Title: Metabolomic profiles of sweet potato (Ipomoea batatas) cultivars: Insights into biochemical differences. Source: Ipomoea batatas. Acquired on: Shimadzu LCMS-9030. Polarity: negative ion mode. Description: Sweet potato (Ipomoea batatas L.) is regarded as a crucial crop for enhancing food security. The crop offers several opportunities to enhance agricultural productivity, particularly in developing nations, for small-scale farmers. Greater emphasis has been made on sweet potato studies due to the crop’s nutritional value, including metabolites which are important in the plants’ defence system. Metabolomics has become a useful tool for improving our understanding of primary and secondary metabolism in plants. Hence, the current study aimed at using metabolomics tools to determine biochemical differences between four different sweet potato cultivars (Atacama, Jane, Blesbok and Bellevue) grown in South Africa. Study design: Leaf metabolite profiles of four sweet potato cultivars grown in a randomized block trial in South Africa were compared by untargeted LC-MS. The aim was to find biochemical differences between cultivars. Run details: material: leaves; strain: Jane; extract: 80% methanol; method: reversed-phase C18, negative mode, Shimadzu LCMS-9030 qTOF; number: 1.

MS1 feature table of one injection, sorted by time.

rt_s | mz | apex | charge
241 | 515.0284 | 1.5e3 | 2
241 | 515.4117 | 1.2e3 | 3
241 | 432.1812 | 1.0e3 | -
241 | 439.1617 | 3.1e3 | 1
241 | 678.2962 | 2.0e3 | -
241 | 515.9817 | 1.3e3 | -
241 | 825.2225 | 1.3e3 | -
241 | 513.2017 | 1.3e3 | -
241 | 481.1734 | 1.2e3 | -
241 | 447.1683 | 1.1e3 | -
241 | 780.1553 | 1.0e3 | -
241 | 502.2674 | 1.0e3 | -
241 | 857.1960 | 9.8e2 | -
241 | 597.2203 | 2.7e3 | -
241 | 514.6148 | 1.9e3 | -
241 | 493.1406 | 1.4e3 | -
241 | 430.1521 | 1.3e3 | -
241 | 699.1354 | 1.2e3 | -
241 | 549.1307 | 1.2e3 | -
241 | 307.0863 | 1.0e3 | -
242 | 679.2633 | 1.7e3 | -
242 | 515.7233 | 1.6e3 | -
242 | 710.1769 | 1.5e3 | -
242 | 695.2927 | 1.4e3 | -
242 | 515.3814 | 9.9e2 | -
242 | 519.2458 | 2.8e3 | -
242 | 519.1444 | 2.6e3 | -
242 | 475.2558 | 2.4e3 | -
242 | 513.2238 | 2.3e3 | -
242 | 515.3488 | 2.1e3 | -
242 | 309.1016 | 1.6e3 | -
242 | 431.1364 | 1.6e3 | -
242 | 547.2403 | 1.5e3 | -
242 | 697.3084 | 1.5e3 | 1
242 | 515.6501 | 1.2e3 | -
242 | 281.1397 | 1.4e3 | -
242 | 415.1246 | 1.3e3 | -
242 | 477.2347 | 1.3e3 | -
242 | 457.1712 | 1.2e3 | -
242 | 598.2237 | 1.1e3 | -
242 | 522.2645 | 2.3e3 | 1
242 | 515.3617 | 2.0e3 | -
242 | 623.1061 | 1.3e3 | -
242 | 580.1461 | 1.2e3 | -
242 | 825.1728 | 1.2e3 | -
242 | 331.1224 | 1.1e3 | -
242 | 543.1165 | 1.1e3 | -
242 | 517.2957 | 1.0e3 | -
243 | 597.3888 | 2.0e3 | 1
243 | 516.2749 | 1.8e3 | -
243 | 847.2539 | 9.5e2 | -
243 | 495.1517 | 3.0e3 | 1
243 | 521.1702 | 2.2e3 | 1
243 | 430.1549 | 2.1e3 | -
243 | 505.2088 | 1.1e3 | -
243 | 338.0725 | 1.0e3 | -
243 | 451.1627 | 2.0e3 | -
243 | 539.2266 | 1.9e3 | -
243 | 619.1713 | 1.8e3 | -
243 | 520.2412 | 1.7e3 | -
243 | 609.2205 | 1.5e3 | -
243 | 515.7726 | 1.3e3 | -
243 | 372.1389 | 1.3e3 | -
243 | 615.1045 | 9.7e2 | -
243 | 516.2536 | 3.7e3 | -
243 | 561.1263 | 2.7e3 | 1
243 | 706.1517 | 2.1e3 | -
243 | 193.1477 | 1.6e3 | -
243 | 547.1846 | 1.5e3 | -
243 | 595.2109 | 1.1e3 | -
243 | 553.2293 | 1.0e3 | -
243 | 611.1376 | 9.6e2 | -
244 | 515.6165 | 2.1e3 | -
244 | 229.1445 | 1.9e3 | -
244 | 797.1953 | 1.8e3 | -
244 | 541.2252 | 1.5e3 | -
244 | 317.0698 | 1.2e3 | -
244 | 397.1507 | 1.1e3 | -
244 | 753.1697 | 1.0e3 | -
244 | 601.1627 | 9.7e2 | -
244 | 445.1148 | 2.0e3 | -
244 | 659.2585 | 9.7e2 | -
244 | 445.1878 | 3.0e3 | -
244 | 495.1914 | 1.5e3 | -
244 | 551.1818 | 1.5e3 | -
244 | 805.2091 | 1.4e3 | -
244 | 729.1458 | 9.7e2 | -
244 | 677.2851 | 2.3e3 | -
244 | 523.1826 | 1.5e3 | 1
244 | 733.1429 | 1.2e3 | -
244 | 465.1972 | 1.1e3 | -
244 | 556.3368 | 1.0e3 | -
244 | 516.2453 | 2.3e3 | -
244 | 945.2499 | 2.1e3 | 1
244 | 534.1706 | 1.6e3 | -
244 | 768.1876 | 1.4e3 | -
244 | 738.3257 | 1.2e3 | -
244 | 511.0897 | 1.2e3 | -
244 | 769.1985 | 1.1e3 | -
244 | 760.1569 | 1.0e3 | -
244 | 539.1117 | 9.8e2 | -
245 | 869.2124 | 2.1e3 | -
245 | 429.1746 | 1.9e3 | -
245 | 786.2256 | 1.5e3 | -
245 | 289.1113 | 1.4e3 | -
245 | 451.0880 | 1.2e3 | -
245 | 687.2527 | 1.0e3 | 2
245 | 915.3871 | 2.9e3 | 1
245 | 419.2288 | 2.0e3 | 1
245 | 515.3358 | 1.8e3 | -
245 | 927.2575 | 1.7e3 | 1
245 | 546.2640 | 1.5e3 | -
245 | 871.2147 | 1.3e3 | -
245 | 639.1770 | 1.0e3 | -
245 | 687.2445 | 1.0e3 | 2
245 | 913.3722 | 3.0e3 | 1
245 | 446.1912 | 1.2e3 | -
245 | 731.1295 | 1.1e3 | -
245 | 779.3167 | 1.1e3 | -
245 | 769.3335 | 1.0e3 | -
245 | 589.2505 | 3.1e3 | 1
245 | 501.1409 | 2.3e3 | 1
245 | 635.2357 | 1.8e3 | 1
245 | 516.2767 | 1.4e3 | -
245 | 975.2627 | 1.2e3 | -
245 | 243.1242 | 9.9e2 | -
246 | 610.1349 | 1.6e3 | -
246 | 949.2397 | 1.6e3 | 1
246 | 457.2452 | 1.5e3 | -
246 | 555.2092 | 1.2e3 | -
246 | 857.3479 | 1.0e3 | 1
246 | 459.1301 | 9.9e2 | -
246 | 516.2851 | 9.6e2 | -
246 | 546.1347 | 3.8e3 | -
246 | 871.3613 | 1.6e3 | 1
246 | 813.2303 | 1.6e3 | -
246 | 707.2978 | 1.5e3 | -
246 | 691.1685 | 1.1e3 | -
246 | 491.0873 | 1.0e3 | -
246 | 250.0649 | 9.8e2 | -
246 | 509.1064 | 2.6e3 | -
246 | 437.1460 | 2.1e3 | -
246 | 625.1589 | 1.9e3 | -
246 | 493.1127 | 1.5e3 | -
246 | 163.0761 | 1.5e3 | -
246 | 594.2807 | 1.4e3 | -
246 | 359.1624 | 1.1e3 | -
246 | 735.1581 | 3.1e3 | 1
246 | 367.1407 | 3.1e3 | 1
246 | 519.1890 | 2.9e3 | -
246 | 845.2503 | 2.8e3 | 1
246 | 763.1536 | 2.0e3 | 1
246 | 759.1560 | 1.9e3 | -
246 | 637.2516 | 1.8e3 | -
246 | 435.1279 | 1.5e3 | -
247 | 547.1391 | 1.7e3 | -
247 | 935.4384 | 1.7e3 | 1
247 | 411.1309 | 1.4e3 | -
247 | 847.3090 | 1.7e3 | 1
247 | 547.2761 | 1.7e3 | 1
247 | 870.3487 | 1.4e3 | -
247 | 516.2565 | 1.3e3 | -
247 | 738.3114 | 1.2e3 | -
247 | 414.2224 | 1.0e3 | -
247 | 515.6202 | 1.0e3 | -
247 | 515.2634 | 3.7e3 | -
247 | 680.1674 | 3.0e3 | 1
247 | 460.2276 | 2.9e3 | -
247 | 541.0993 | 1.7e3 | -
247 | 604.1305 | 1.3e3 | 2
247 | 515.8296 | 1.2e3 | -
247 | 520.1927 | 1.1e3 | -
247 | 886.1955 | 1.1e3 | -
247 | 870.2139 | 1.1e3 | -
247 | 549.2926 | 1.1e3 | -
247 | 605.3125 | 1.5e3 | -
247 | 415.1540 | 9.7e2 | -
247 | 861.2305 | 9.4e2 | -
247 | 593.2799 | 3.7e3 | -
247 | 625.1573 | 2.7e3 | -
247 | 869.3460 | 2.7e3 | -
247 | 604.3327 | 1.6e3 | -
247 | 793.1635 | 1.3e3 | -
247 | 609.1279 | 1.1e3 | -
248 | 767.2042 | 3.7e3 | -
248 | 515.2342 | 1.7e3 | -
248 | 377.1822 | 1.4e3 | -
248 | 535.1833 | 3.5e3 | 1
248 | 823.5575 | 2.2e3 | -
248 | 479.1179 | 1.9e3 | -
248 | 845.3829 | 1.4e3 | 1
248 | 567.2112 | 1.1e3 | -
248 | 785.3262 | 1.1e3 | -
248 | 601.1940 | 9.6e2 | -
248 | 551.2646 | 1.1e3 | -
248 | 704.1364 | 2.6e3 | -
248 | 301.0846 | 1.9e3 | 2
248 | 531.1505 | 1.5e3 | -
248 | 626.1604 | 1.1e3 | -
249 | 409.1548 | 2.9e3 | -
